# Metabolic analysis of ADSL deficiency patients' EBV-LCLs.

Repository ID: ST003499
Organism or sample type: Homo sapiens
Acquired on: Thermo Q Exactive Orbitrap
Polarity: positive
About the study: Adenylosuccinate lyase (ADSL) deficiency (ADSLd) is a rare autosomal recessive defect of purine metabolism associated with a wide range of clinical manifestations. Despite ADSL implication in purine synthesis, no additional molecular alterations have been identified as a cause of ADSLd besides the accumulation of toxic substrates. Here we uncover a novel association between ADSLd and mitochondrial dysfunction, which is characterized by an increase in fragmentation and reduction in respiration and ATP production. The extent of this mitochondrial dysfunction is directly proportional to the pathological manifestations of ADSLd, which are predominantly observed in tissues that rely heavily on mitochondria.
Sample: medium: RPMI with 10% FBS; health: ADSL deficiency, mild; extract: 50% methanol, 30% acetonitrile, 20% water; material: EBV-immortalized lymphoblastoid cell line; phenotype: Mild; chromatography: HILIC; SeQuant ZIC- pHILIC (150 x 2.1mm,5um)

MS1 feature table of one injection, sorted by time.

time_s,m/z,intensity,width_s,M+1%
723,212.081,1.2e5,24,-
723,166.086,1.1e5,397,-
723,215.102,1.0e5,20,-
723,349.074,9.5e4,11,-
725,324.059,4.7e5,10,-
725,98.984,4.0e5,11,-
725,172.097,2.4e5,408,-
725,158.118,1.1e5,47,-
725,169.097,1.1e5,38,-
725,242.158,9.9e4,20,-
725,200.201,8.3e4,14,-
725,222.097,7.8e4,22,-
726,293.098,1.6e5,19,-
726,468.389,1.1e5,46,-
726,84.044,8.3e4,16,-
726,211.108,7.8e4,24,-
728,264.159,9.7e4,130,-
731,260.011,2.4e5,54,-
731,353.921,1.3e5,35,-
732,129.102,7.2e5,146,-
732,218.984,5.0e5,61,-
732,184.048,1.8e5,14,-
732,116.011,8.3e4,19,-
733,256.928,1.2e5,21,-
733,236.995,9.3e4,24,-
733,243.026,8.6e4,14,-
735,176.961,2.8e5,42,-
735,430.861,1.9e5,32,-
735,433.887,1.7e5,28,-
735,279.686,1.0e5,9,-
736,98.984,5.0e5,14,-
736,373.911,2.1e5,35,-
736,203.007,1.7e5,53,-
736,275.934,1.4e5,26,-
736,537.166,9.7e4,28,-
737,175.083,1.3e5,9,-
737,105.954,1.2e5,55,-
739,447.068,8.1e5,9,11
739,143.118,2.0e5,156,-
739,300.983,1.1e5,20,-
739,190.957,1.0e5,53,-
739,414.884,8.3e4,25,-
740,240.925,3.6e5,64,-
740,416.860,3.0e5,28,-
740,104.078,1.7e5,5,-
740,191.066,1.7e5,10,-
740,309.204,8.0e4,18,-
741,338.902,2.0e5,52,-
741,218.943,9.8e4,37,-
741,223.133,7.9e4,25,-
742,104.102,2.8e5,14,-
742,104.135,2.6e5,6,-
742,148.087,1.5e5,96,-
742,188.958,1.2e5,23,-
742,526.431,1.1e5,38,-
742,112.120,9.1e4,51,-
742,206.140,8.9e4,111,-
744,104.079,3.3e5,8,-
744,180.102,1.2e5,29,-
745,142.948,9.0e5,169,-
745,104.118,5.7e5,15,-
745,104.112,5.0e5,13,-
745,104.098,2.8e5,13,-
745,316.961,2.6e5,37,-
745,104.100,2.4e5,10,-
745,115.095,1.7e5,24,-
745,218.102,1.2e5,249,-
745,198.185,1.1e5,4,-
745,112.039,9.4e4,42,-
746,438.842,6.3e5,30,-
746,460.824,3.3e5,37,-
746,336.894,2.9e5,33,-
746,436.879,1.5e5,23,-
746,155.081,1.0e5,298,-
746,482.806,9.0e4,40,-
746,534.855,7.9e4,40,-
747,251.164,1.2e5,137,-
749,250.988,1.6e5,59,-
749,132.115,9.8e4,9,-
749,209.154,8.0e4,10,-
750,405.009,8.3e5,10,11
750,212.105,2.4e5,80,-
750,711.934,1.3e5,13,-
750,710.076,1.1e5,11,-
750,140.071,1.1e5,301,-
750,414.897,9.7e4,37,-
750,179.128,8.0e4,23,-
751,422.036,8.5e5,10,-
751,589.044,3.3e5,9,-
751,273.037,2.2e5,11,-
751,174.076,1.3e5,160,-
751,100.039,1.1e5,72,-
751,291.047,1.0e5,6,-
751,452.843,1.0e5,61,-
751,267.159,9.4e4,35,-
751,639.122,7.8e4,9,-
752,104.135,1.7e5,9,-
752,216.123,1.3e5,340,-
752,665.038,1.1e5,10,-
752,567.062,1.0e5,8,-
754,706.225,4.7e5,31,-
754,358.876,2.1e5,47,-
754,202.107,1.9e5,397,-
754,134.045,1.7e5,9,-
754,706.654,1.6e5,16,-
754,823.427,1.2e5,28,136
754,133.086,7.9e4,14,-
755,291.130,5.2e5,9,-
755,705.939,3.9e5,18,-
755,706.368,3.0e5,26,-
755,705.796,2.3e5,14,-
755,193.134,1.4e5,135,-
755,766.700,1.3e5,18,-
756,183.975,2.7e5,161,-
756,177.051,1.3e5,8,-
756,288.253,9.1e4,30,-
759,152.057,1.7e5,10,-
759,618.574,1.1e5,31,-
760,364.065,7.2e5,10,11
760,226.107,9.3e4,85,-
760,280.164,8.7e4,58,-
761,619.948,8.9e4,19,-
762,618.198,6.3e5,19,-
762,706.082,5.3e5,20,-
762,617.822,5.2e5,18,65
762,824.095,1.4e5,19,-
764,618.073,7.3e5,25,-
764,617.948,6.4e5,25,-
764,260.197,3.1e5,11,-
764,617.696,2.3e5,16,-
764,618.449,1.7e5,18,-
764,114.055,1.4e5,381,-
764,206.102,1.4e5,244,-
764,131.082,1.0e5,207,-
764,261.144,8.6e4,13,-
765,98.984,4.0e5,5,-
765,706.511,3.4e5,21,-
765,176.092,1.9e5,403,-
765,258.662,1.8e5,19,-
765,154.086,1.3e5,226,-
765,139.098,9.7e4,15,-
765,140.082,9.6e4,19,-
765,268.154,8.6e4,100,-
766,374.107,8.5e5,10,-
766,188.092,2.7e5,394,-
766,823.594,2.0e5,21,-
766,380.858,1.7e5,47,-
766,229.118,1.5e5,71,-
766,397.097,1.3e5,10,-
766,478.835,1.2e5,37,-
766,242.158,8.2e4,42,-
766,115.075,7.8e4,87,-
767,391.109,2.0e5,9,-
767,243.072,1.4e5,9,-
767,556.837,8.5e4,30,-
769,484.276,2.0e5,10,-
769,199.108,1.2e5,62,-
770,98.984,3.4e5,5,-
770,122.071,2.4e5,20,-
770,823.928,1.3e5,10,-
771,422.036,6.7e5,18,10
771,277.103,4.7e5,8,-
771,144.048,1.4e5,18,-
771,190.050,1.4e5,367,-
771,654.061,8.1e4,6,-
773,405.009,2.6e5,16,-
773,744.082,2.0e5,13,-
773,185.092,1.4e5,122,-
774,170.081,1.9e5,373,-
774,426.991,1.6e5,15,-
774,305.098,8.6e4,9,-
775,98.984,3.5e5,11,-
775,500.817,9.2e4,32,-
776,458.861,1.6e5,42,-
776,205.155,1.5e5,20,-
779,382.866,2.5e5,29,-
779,360.884,2.3e5,40,-
779,204.123,1.1e5,206,-
780,262.907,6.5e5,104,-
780,480.843,1.3e5,32,-
781,613.159,4.3e5,13,26
781,724.074,2.1e5,24,-
781,246.133,1.1e5,176,-
781,210.113,9.0e4,81,-
781,304.212,8.5e4,11,-
781,596.060,7.9e4,14,-
781,118.061,7.9e4,40,-
783,307.083,2.8e5,11,-
783,212.062,1.8e5,15,-
783,680.925,8.5e4,9,-
784,212.091,9.7e5,51,-
784,724.218,1.7e5,16,-
784,844.919,1.4e5,14,-
784,168.069,8.3e4,18,-
785,828.757,5.9e5,22,-
785,723.787,1.4e5,19,-
785,699.355,1.0e5,6,-
785,261.145,8.6e4,19,-
786,829.091,1.9e5,23,-
786,844.752,1.8e5,29,-
